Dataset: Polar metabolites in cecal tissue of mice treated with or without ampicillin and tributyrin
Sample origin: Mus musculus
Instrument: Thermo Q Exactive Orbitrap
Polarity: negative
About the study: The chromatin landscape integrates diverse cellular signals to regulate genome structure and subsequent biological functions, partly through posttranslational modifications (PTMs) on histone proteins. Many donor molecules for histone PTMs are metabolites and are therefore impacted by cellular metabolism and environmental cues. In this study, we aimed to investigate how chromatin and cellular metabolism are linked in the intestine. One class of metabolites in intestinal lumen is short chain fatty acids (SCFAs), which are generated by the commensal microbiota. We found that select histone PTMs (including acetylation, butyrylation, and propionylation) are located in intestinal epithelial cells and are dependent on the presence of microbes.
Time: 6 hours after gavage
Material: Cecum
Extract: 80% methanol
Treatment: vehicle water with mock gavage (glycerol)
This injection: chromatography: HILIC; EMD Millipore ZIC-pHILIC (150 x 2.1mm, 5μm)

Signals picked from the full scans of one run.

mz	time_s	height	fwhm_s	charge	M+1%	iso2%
97.005	482	4.2e4	19	-	-	-
189.078	482	4.0e4	21	-	-	-
117.020	482	3.9e4	29	-	-	-
60.962	482	3.5e4	10	-	-	-
509.114	483	1.1e5	15	1	22	-
525.088	483	8.1e4	17	1	21	9
306.058	484	2.9e5	23	-	-	-
61.008	484	1.5e5	13	-	-	-
110.025	484	1.3e5	21	-	-	-
61.997	484	8.7e4	431	-	-	-
311.050	484	7.2e4	19	-	-	-
88.988	484	6.4e4	40	-	-	-
251.079	484	5.5e4	15	-	-	-
265.044	484	4.7e4	19	-	-	-
494.122	484	3.5e5	15	-	-	-
443.076	484	3.4e5	25	-	-	-
481.195	484	2.2e5	25	1	25	-
454.151	484	1.8e5	17	1	18	4
704.265	484	5.3e4	12	1	32	9
731.308	484	3.9e4	15	1	43	11
591.106	484	3.5e4	19	1	26	-
72.993	486	1.8e5	12	-	-	-
220.029	486	1.6e5	21	-	-	-
192.023	486	1.1e5	115	-	-	-
155.002	486	5.0e4	25	-	-	-
144.103	486	4.7e4	17	-	-	-
363.105	486	4.0e4	15	-	-	-
487.238	486	2.2e5	21	1	27	4
131.037	488	2.0e5	19	-	-	-
99.020	488	1.7e5	25	-	-	-
93.010	488	7.9e4	6	-	-	-
144.057	488	6.9e4	42	-	-	-
123.020	488	6.8e4	12	-	-	-
172.063	488	6.1e4	19	-	-	-
164.047	488	5.8e4	6	-	-	-
67.030	488	4.9e4	10	-	-	-
85.004	488	4.8e4	13	-	-	-
84.020	488	4.6e4	15	-	-	-
162.079	488	4.4e4	10	-	-	-
328.027	488	4.2e4	19	-	-	-
200.094	488	3.5e4	21	-	-	-
153.031	488	3.4e4	19	-	-	-
185.083	490	3.6e4	8	-	-	-
444.079	490	5.8e4	27	1	26	-
245.078	492	4.2e4	15	-	-	-
124.040	492	4.2e4	77	-	-	-
89.044	492	3.4e4	31	-	-	-
417.119	494	4.2e4	15	-	-	-
160.025	494	3.6e4	17	-	-	-
379.101	496	1.2e5	11	-	-	-
345.228	496	5.3e4	33	-	-	-
61.008	497	1.4e5	8	-	-	-
708.340	498	7.3e4	29	1	37	12
451.307	498	3.8e4	29	1	29	-
177.040	499	1.9e5	27	-	-	-
185.013	499	7.6e4	17	-	-	-
217.119	499	5.1e4	27	-	-	-
60.962	499	3.4e4	17	-	-	-
72.994	501	1.7e5	11	-	-	-
136.028	501	1.6e5	15	-	-	-
60.931	501	4.9e4	50	-	-	-
136.007	501	4.1e4	17	-	-	-
293.052	503	1.6e5	15	1	19	-
294.993	503	1.2e5	25	-	-	-
204.067	503	8.8e4	19	-	-	-
309.026	503	7.4e4	13	-	-	-
346.119	503	7.0e4	15	-	-	-
203.019	503	7.0e4	23	-	-	-
124.007	503	4.4e4	23	-	-	-
65.014	505	3.0e5	13	-	-	-
193.072	505	2.4e5	19	1	9	-
91.030	505	2.3e5	27	-	-	-
66.010	505	2.3e5	11	-	-	-
65.998	505	2.3e5	13	-	-	-
111.009	505	2.0e5	52	-	-	-
72.993	505	1.8e5	25	-	-	-
133.052	505	1.6e5	11	-	-	-
61.009	505	1.5e5	6	-	-	-
122.036	505	1.4e5	15	-	-	-
69.009	505	1.2e5	10	-	-	-
186.078	505	1.1e5	23	-	-	-
90.010	505	1.0e5	13	-	-	-
105.046	505	9.3e4	42	-	-	-
175.063	505	7.9e4	11	-	-	-
93.010	505	7.8e4	11	-	-	-
162.067	505	6.2e4	13	-	-	-
94.005	505	6.1e4	10	-	-	-
177.078	505	5.6e4	23	-	-	-
67.030	505	5.6e4	10	-	-	-
116.025	505	5.1e4	13	-	-	-
84.020	505	4.9e4	11	-	-	-
161.083	505	4.2e4	11	-	-	-
120.020	505	4.2e4	17	-	-	-
108.040	505	3.8e4	11	-	-	-
94.041	505	3.8e4	13	-	-	-
107.038	505	3.8e4	11	-	-	-
200.094	505	3.7e4	21	-	-	-
133.060	505	3.6e4	11	-	-	-
133.041	505	3.3e4	11	-	-	-
121.030	507	1.6e5	15	-	-	-
